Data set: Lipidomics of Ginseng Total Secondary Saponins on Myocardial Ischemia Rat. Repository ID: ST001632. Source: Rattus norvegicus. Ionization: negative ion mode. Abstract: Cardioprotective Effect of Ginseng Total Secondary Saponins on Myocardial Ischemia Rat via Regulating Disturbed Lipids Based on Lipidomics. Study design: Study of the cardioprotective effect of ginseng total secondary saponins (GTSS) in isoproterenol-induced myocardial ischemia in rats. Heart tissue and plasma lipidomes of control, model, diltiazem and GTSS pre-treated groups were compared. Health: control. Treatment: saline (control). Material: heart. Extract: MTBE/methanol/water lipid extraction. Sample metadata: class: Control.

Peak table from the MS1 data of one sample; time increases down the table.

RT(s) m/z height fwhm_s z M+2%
759 854.312 3.8e3 5 2 -
759 854.947 3.5e3 4 2 -
759 853.531 3.4e3 8 - -
759 855.758 3.3e3 4 - -
759 855.151 3.0e3 4 3 -
760 816.554 7.1e3 8 1 -
760 790.486 5.6e3 14 - -
760 854.973 3.9e3 5 3 -
760 854.191 2.9e3 4 - -
761 845.564 4.4e3 7 - -
762 830.911 4.6e3 5 - -
762 830.164 4.6e3 6 - -
762 830.139 4.0e3 8 - -
763 831.630 1.2e4 6 1 -
763 830.310 8.1e3 5 2 -
763 831.657 7.9e3 7 - -
763 831.525 7.6e3 7 - -
763 830.335 6.7e3 5 2 -
763 831.714 6.4e3 5 - -
763 830.318 6.3e3 4 2 -
763 830.286 6.3e3 5 2 -
763 830.344 6.2e3 5 2 -
763 830.327 6.1e3 6 2 -
763 830.869 5.9e3 5 - -
763 831.701 5.9e3 8 - -
763 830.886 5.6e3 5 - -
763 830.227 5.2e3 4 - -
763 830.293 5.1e3 4 2 -
763 830.302 5.0e3 5 2 -
763 831.726 5.0e3 5 - -
763 830.245 5.0e3 4 - -
763 830.860 4.7e3 4 1 -
763 831.776 4.7e3 6 - -
763 830.268 4.6e3 5 - -
763 831.762 4.6e3 5 - -
763 830.896 4.5e3 4 - -
763 830.277 4.4e3 5 2 -
763 831.740 4.3e3 4 - -
763 830.212 4.1e3 4 - -
763 830.196 3.8e3 4 - -
763 830.127 3.8e3 4 - -
763 830.236 3.6e3 4 - -
763 830.111 3.5e3 6 - -
763 830.902 3.5e3 6 - -
763 830.935 3.5e3 4 2 -
763 830.172 3.4e3 4 - -
763 830.919 3.3e3 6 - -
763 830.154 2.9e3 4 - -
764 820.562 7.3e3 6 1 -
764 830.252 4.5e3 4 - -
764 831.790 4.0e3 5 - -
764 830.103 3.3e3 4 - -
765 848.564 1.0e4 4 - -
767 859.589 6.1e3 8 - -
767 767.621 4.3e3 4 - -
767 716.854 3.1e3 6 - -
768 789.612 1.1e4 5 1 -
768 908.602 7.9e3 6 - -
768 716.387 6.4e3 10 - -
768 716.406 5.6e3 7 3 -
768 800.483 5.5e3 9 - -
768 717.469 3.6e3 11 - -
769 716.418 6.9e3 8 - -
769 716.400 6.0e3 11 - -
769 766.287 4.8e3 5 2 -
769 766.226 4.0e3 4 - -
769 766.869 4.0e3 6 - -
769 766.244 3.9e3 5 - -
769 766.201 3.9e3 7 - -
769 766.934 3.8e3 5 - -
769 767.661 3.6e3 7 - -
769 766.841 3.6e3 5 3 -
769 716.829 3.2e3 5 - -
769 766.195 2.4e3 8 - -
770 764.580 1.1e4 7 1 -
770 858.586 1.1e4 8 - -
770 766.832 6.4e3 3 - -
770 766.258 5.9e3 8 2 -
770 766.819 5.7e3 5 - -
770 766.265 5.6e3 5 2 -
770 766.853 5.5e3 4 - -
770 766.783 5.4e3 6 3 -
770 766.918 5.1e3 4 2 -
770 766.279 4.7e3 5 2 -
770 766.210 4.2e3 4 - -
770 766.237 4.2e3 4 2 -
770 766.217 3.5e3 4 - -
770 766.890 3.4e3 4 - -
770 766.876 3.4e3 4 - -
770 766.168 3.2e3 6 - -
770 766.175 3.0e3 7 - -
770 717.001 2.6e3 6 - -
771 766.905 4.5e3 6 2 -
771 716.243 3.7e3 8 2 -
771 716.142 2.7e3 7 - -
771 715.946 2.3e3 9 - -
772 742.748 5.8e3 6 - -
772 716.352 4.3e3 8 3 -
773 853.576 6.5e3 13 - -
773 814.559 5.8e3 5 - -
773 742.256 5.2e3 6 - -
773 742.171 3.1e3 4 - -
775 403.295 1.1e4 4 - -
776 908.637 1.0e4 5 - -
776 832.373 5.1e3 5 3 -
776 832.296 3.7e3 5 - -
776 832.890 3.6e3 6 - -
777 832.344 6.4e3 6 3 -
777 832.359 4.3e3 4 3 -
778 822.576 1.0e4 5 1 -
778 743.604 9.8e3 10 - -
778 849.595 9.8e3 5 - -
778 702.543 9.6e3 7 - -
778 832.840 4.5e3 6 - -
779 916.566 8.8e3 7 - -
779 806.566 8.1e3 16 - -
779 429.310 6.3e3 6 - -
780 866.590 9.8e3 5 - -
780 926.608 9.2e3 5 - -
781 564.535 1.1e4 4 - -
781 816.574 1.0e4 7 - -
781 1185.636 9.4e3 8 - -
781 728.558 8.4e3 3 - -
782 885.642 1.0e4 8 - -
782 856.592 5.6e3 10 - -
783 820.605 1.4e4 5 - -
783 638.563 1.4e4 8 - -
783 862.556 1.4e4 11 1 -
783 627.530 7.2e3 6 - -
783 868.606 4.3e3 13 - -
784 590.551 1.4e4 8 - -
784 626.527 8.4e3 8 - -
784 831.663 5.8e3 6 - -
785 828.514 8.8e3 8 1 -
785 805.644 8.5e3 6 - -
785 880.528 8.0e3 8 - -
786 875.684 1.1e4 5 - -
786 914.609 8.4e3 4 - -
786 1186.923 3.2e3 7 - -
787 849.668 7.6e3 6 - -
787 778.560 6.5e3 29 - -
787 1186.555 2.3e3 10 - -
788 662.572 1.3e4 8 - -
788 872.637 1.3e4 6 1 -
788 408.821 1.1e4 5 - -
789 906.634 1.2e4 6 - -
789 853.575 9.1e3 12 1 -
789 741.494 5.1e3 12 - -
790 869.674 1.2e4 5 1 -
790 657.510 1.2e4 4 - -
790 923.504 8.3e3 10 - -
790 740.523 6.0e3 15 - -
790 715.550 5.0e3 6 1 -
790 1186.859 2.7e3 5 - -
791 979.633 9.3e3 5 - -
791 685.533 9.3e3 13 - -
791 880.607 7.7e3 9 - -
791 848.657 7.3e3 5 - -
791 898.577 6.2e3 26 1 -
791 864.573 5.9e3 5 - -
791 927.618 3.8e3 7 - -
792 808.584 1.4e4 14 1 -
792 706.525 9.7e3 4 - -
792 833.629 9.5e3 5 1 -
792 828.575 7.9e3 21 - -
792 714.507 7.3e3 11 - -
792 922.577 5.2e3 8 - -
792 719.531 4.3e3 11 - -
792 862.557 3.9e3 4 - -
792 716.504 2.9e3 5 - -
793 768.543 1.1e4 15 - -
793 738.506 1.1e4 10 1 -
793 604.567 1.0e4 5 - -
793 762.506 1.0e4 8 - -
793 885.548 1.0e4 8 1 -
793 640.543 8.6e3 5 1 -
793 914.632 6.0e3 6 - -
793 858.523 5.4e3 15 - -
793 850.558 5.1e3 18 - -
794 680.582 1.3e4 5 - -
794 495.354 9.3e3 4 - -
794 873.669 8.7e3 5 - -
794 902.609 7.8e3 4 - -
794 629.491 7.6e3 6 - -
794 852.574 5.0e3 6 - -
795 928.625 1.2e4 5 - -
795 1084.713 1.1e4 6 - -
795 764.522 6.5e3 11 - -
795 970.718 6.4e3 6 - -
795 991.667 3.0e3 6 - -
796 730.574 1.2e4 5 - -
796 889.617 7.5e3 8 - -
797 857.604 5.0e3 8 1 -
797 857.198 4.3e3 10 - -
797 857.533 3.2e3 9 - -
797 858.592 2.4e3 9 - -
798 797.653 9.1e3 8 - -
798 894.621 7.9e3 8 - -
798 916.640 7.0e3 6 - -
798 982.689 7.0e3 7 - -
